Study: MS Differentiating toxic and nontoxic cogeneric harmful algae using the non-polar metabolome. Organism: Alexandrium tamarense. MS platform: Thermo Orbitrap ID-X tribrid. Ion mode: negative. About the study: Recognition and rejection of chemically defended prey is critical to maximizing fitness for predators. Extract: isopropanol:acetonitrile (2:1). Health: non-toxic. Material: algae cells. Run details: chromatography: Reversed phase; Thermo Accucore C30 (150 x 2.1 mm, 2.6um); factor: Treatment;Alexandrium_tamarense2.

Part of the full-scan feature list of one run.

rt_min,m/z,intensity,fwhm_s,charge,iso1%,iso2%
7.09,958.751,2.6e5,4,1,57,22
7.09,1137.783,1.4e5,4,1,69,-
7.09,954.754,1.2e5,3,1,52,-
7.10,983.697,1.5e5,4,1,73,-
7.11,1034.788,5.5e5,4,1,68,29
7.11,1009.713,2.4e5,4,1,70,19
7.12,933.756,6.0e5,4,1,80,23
7.12,926.746,2.3e5,4,1,60,-
7.13,609.594,3.0e5,4,1,44,-
7.13,887.782,2.1e5,4,1,65,-
7.13,712.578,2.1e5,3,-,-,-
7.13,881.724,1.5e5,4,1,69,-
7.13,759.760,1.3e5,11,-,-,-
7.14,1060.804,2.6e5,4,1,53,20
7.14,957.725,1.5e5,3,1,45,-
7.16,1060.768,4.7e5,3,1,68,25
7.16,944.736,1.5e5,4,-,-,-
7.16,913.798,1.4e5,4,1,78,-
7.16,1162.826,1.4e5,4,1,83,30
7.17,1148.810,1.7e5,8,1,79,30
7.18,955.725,1.3e5,7,1,68,-
7.18,1565.931,3.0e5,4,1,119,87
7.20,1343.895,1.5e5,3,1,61,-
7.21,981.741,2.6e5,7,1,65,21
7.21,1457.943,1.7e5,3,1,92,53
7.22,158.975,4.0e5,5,-,-,-
7.22,1108.854,2.3e5,4,1,74,28
7.23,922.402,4.7e5,4,1,51,12
7.24,1465.900,1.6e5,4,1,95,55
7.24,958.751,1.4e5,3,1,80,-
7.25,928.762,1.4e5,3,1,51,23
7.27,1624.151,2.6e5,4,1,112,44
7.28,1056.822,1.8e5,4,1,81,26
7.28,780.673,1.5e5,3,1,49,-
7.29,1082.838,3.2e5,8,1,73,24
7.30,1113.783,2.9e5,3,1,75,31
7.30,978.777,1.5e5,4,1,67,-
7.31,1139.799,1.2e5,4,1,73,-
7.32,776.434,1.2e5,4,1,41,-
7.34,1062.820,1.3e5,3,1,59,-
7.35,827.641,1.3e5,5,1,53,-
7.36,878.746,2.0e5,3,1,54,-
7.37,1097.857,1.6e5,4,1,27,-
7.38,248.961,3.4e5,15,-,-,-
7.39,1523.055,1.8e5,4,1,77,51
7.39,859.668,1.2e5,4,1,49,-
7.40,1011.773,2.0e5,3,1,59,-
7.41,1485.976,2.9e5,4,1,93,52
7.41,873.683,1.7e5,3,1,51,-
7.41,1407.962,1.7e5,4,1,108,48
7.45,1108.854,1.9e5,4,1,61,29
7.45,231.932,1.5e5,7,-,-,-
7.48,1588.085,1.6e5,4,1,104,55
7.49,1453.931,3.5e5,4,1,113,54
7.50,904.762,1.7e5,3,1,52,-
7.53,880.741,3.9e5,3,1,66,23
7.55,1488.054,2.0e5,4,1,93,50
7.55,158.975,1.7e5,8,-,-,-
7.55,950.433,1.7e5,4,1,44,-
7.56,1514.069,1.6e5,4,1,101,54
7.56,1409.977,1.4e5,4,1,89,43
7.61,1477.146,1.9e5,4,1,95,55
7.61,1385.977,1.8e5,3,1,98,38
7.62,906.778,2.0e5,4,1,67,-
7.66,1462.009,1.6e5,4,1,110,59
7.67,1502.069,1.4e5,4,1,83,46
7.67,1540.085,1.3e5,5,1,99,61
7.69,1481.963,2.5e5,3,1,70,44
7.70,1019.845,4.0e5,4,1,81,27
7.70,1616.117,1.8e5,4,1,125,63
7.71,1439.991,6.6e5,3,1,97,52
7.75,995.735,2.1e5,4,1,74,33
7.79,1516.086,5.0e5,4,1,99,57
7.86,158.975,1.4e5,8,-,-,-
7.91,921.720,1.3e5,3,1,68,-
7.92,1530.100,1.3e5,5,1,86,55
7.94,747.609,2.9e5,4,-,-,-
7.94,1644.169,1.2e5,3,-,-,-
7.97,1516.055,2.1e5,4,1,112,67
7.97,748.616,1.5e5,4,1,50,-
8.01,1390.008,1.9e5,4,1,97,46
8.01,1363.992,1.7e5,4,1,97,45
8.03,1644.170,2.0e5,4,1,98,44
8.05,1544.117,1.3e5,4,1,93,57
8.09,174.956,1.2e5,103,-,-,-
8.20,593.082,1.3e5,30,-,-,-
8.20,384.935,1.5e5,9,-,-,-
8.20,452.923,1.2e5,9,-,-,-
8.27,949.751,1.8e5,4,1,65,32
8.27,405.071,1.5e5,12,-,-,-
8.28,299.099,7.0e5,38,1,12,7
8.28,345.104,3.4e5,37,1,11,11
8.29,180.973,3.5e5,18,-,-,-
8.29,257.052,2.3e5,6,-,-,-
8.30,479.091,1.6e5,9,-,-,-
8.35,1359.084,1.3e5,5,1,77,-
8.39,520.911,1.4e5,4,-,-,-
8.40,452.923,2.6e5,6,-,-,-
8.40,158.975,1.7e5,7,-,-,-
8.54,419.032,1.3e5,105,-,-,-
8.60,520.911,1.3e5,6,-,-,-
8.73,487.020,1.8e5,109,-,-,-
8.74,341.145,1.5e5,88,-,-,-
8.75,158.975,1.3e5,21,-,-,-
8.76,520.911,1.7e5,7,-,-,-
8.77,452.923,3.6e5,9,1,10,-
8.82,316.948,4.5e5,61,-,-,-
8.87,479.091,1.6e5,8,-,-,-
8.87,257.052,1.6e5,9,-,-,-
9.01,291.008,1.6e5,107,-,-,-
9.01,158.975,1.6e5,21,-,-,-
9.03,384.935,4.0e5,22,-,-,-
9.03,442.894,1.3e5,7,-,-,-
9.04,588.897,1.5e5,6,-,-,-
9.10,308.998,1.5e5,108,-,-,-
9.12,423.007,1.8e5,163,-,-,-
9.18,452.923,4.4e5,21,-,-,-
9.18,520.911,2.4e5,8,-,-,-
9.18,588.897,1.7e5,6,-,-,-
9.18,391.001,1.7e5,112,-,-,-
9.19,374.906,1.2e5,8,-,-,-
9.44,551.037,1.3e5,9,-,-,-
9.50,569.022,1.2e5,171,-,-,-
9.63,519.027,1.3e5,150,-,-,-
9.68,469.030,1.7e5,163,-,-,-
9.82,551.037,1.5e5,17,-,-,-
9.84,593.082,2.4e5,41,-,-,-
9.88,405.017,1.8e5,162,-,-,-
9.89,355.019,1.7e5,167,-,-,-
9.89,387.026,1.3e5,151,-,-,-
9.90,373.010,2.0e5,172,-,-,-
9.91,505.011,1.4e5,47,-,-,-
9.92,323.013,1.5e5,164,-,-,-
9.93,437.023,1.5e5,162,-,-,-
10.01,455.014,1.6e5,167,-,-,-
10.01,358.994,1.4e5,158,-,-,-
10.03,341.004,1.9e5,174,-,-,-
10.07,473.005,1.2e5,161,-,-,-
10.08,192.989,1.5e5,55,-,-,-
10.98,442.894,3.3e5,98,-,-,-
11.09,714.844,3.6e5,76,-,-,-
11.11,636.827,1.3e5,74,-,-,-
11.12,374.906,2.2e5,86,-,-,-
11.17,568.839,1.3e5,91,-,-,-
11.23,646.856,3.7e5,84,-,-,-
11.28,648.853,1.3e5,72,-,-,-
11.29,306.919,1.9e5,92,-,-,-
11.33,704.815,1.6e5,33,-,-,-
11.38,772.802,1.4e5,63,-,-,-
11.38,512.879,1.2e5,88,-,-,-
11.44,578.868,3.7e5,90,-,-,-
11.53,840.790,1.2e5,33,-,-,-
11.54,510.882,3.5e5,92,-,-,-
11.57,580.865,1.3e5,77,-,-,-
11.63,782.831,3.1e5,79,-,-,-
11.69,850.819,2.4e5,72,1,21,30
11.69,918.806,1.7e5,50,-,-,-
11.69,986.794,1.3e5,9,1,35,-
11.73,928.835,6.0e5,7,-,-,-
11.73,758.866,2.4e5,6,-,-,-
11.73,1132.798,2.1e5,6,-,-,-
11.73,894.842,1.8e5,7,-,-,-
11.73,1268.773,1.4e5,4,-,-,-
11.74,996.823,4.2e5,7,1,22,-
11.74,1064.810,3.1e5,7,1,23,-
11.74,826.854,2.2e5,6,-,-,-
11.74,690.879,2.2e5,7,-,-,-
11.74,1200.786,1.8e5,6,-,-,-
11.74,962.829,1.5e5,6,-,-,-
11.74,469.030,1.4e5,7,-,-,-
11.74,345.104,1.3e5,6,-,-,-
11.74,250.995,1.2e5,33,-,-,-
11.75,299.099,3.9e5,4,-,-,-
11.75,180.973,2.9e5,12,-,-,-
11.75,341.004,1.7e5,9,-,-,-
11.75,355.019,1.7e5,9,-,-,-
11.75,405.017,1.6e5,8,-,-,-
11.75,226.995,1.2e5,10,-,-,-
11.76,293.176,4.0e5,3,1,17,-
11.76,811.464,2.7e5,2,-,-,-
11.76,975.533,2.1e5,2,-,-,-
11.76,1003.564,1.9e5,2,-,-,-
11.76,423.007,1.4e5,9,-,-,-
11.76,204.989,1.4e5,9,-,-,-
11.76,323.013,1.2e5,11,-,-,-
11.76,241.011,1.2e5,9,-,-,-
11.77,589.901,1.6e5,11,1,38,-
11.77,657.888,1.5e5,10,-,-,-
11.77,259.002,1.4e5,13,-,-,-
11.84,526.868,1.2e5,3,-,-,-
11.84,254.917,1.2e5,6,-,-,-
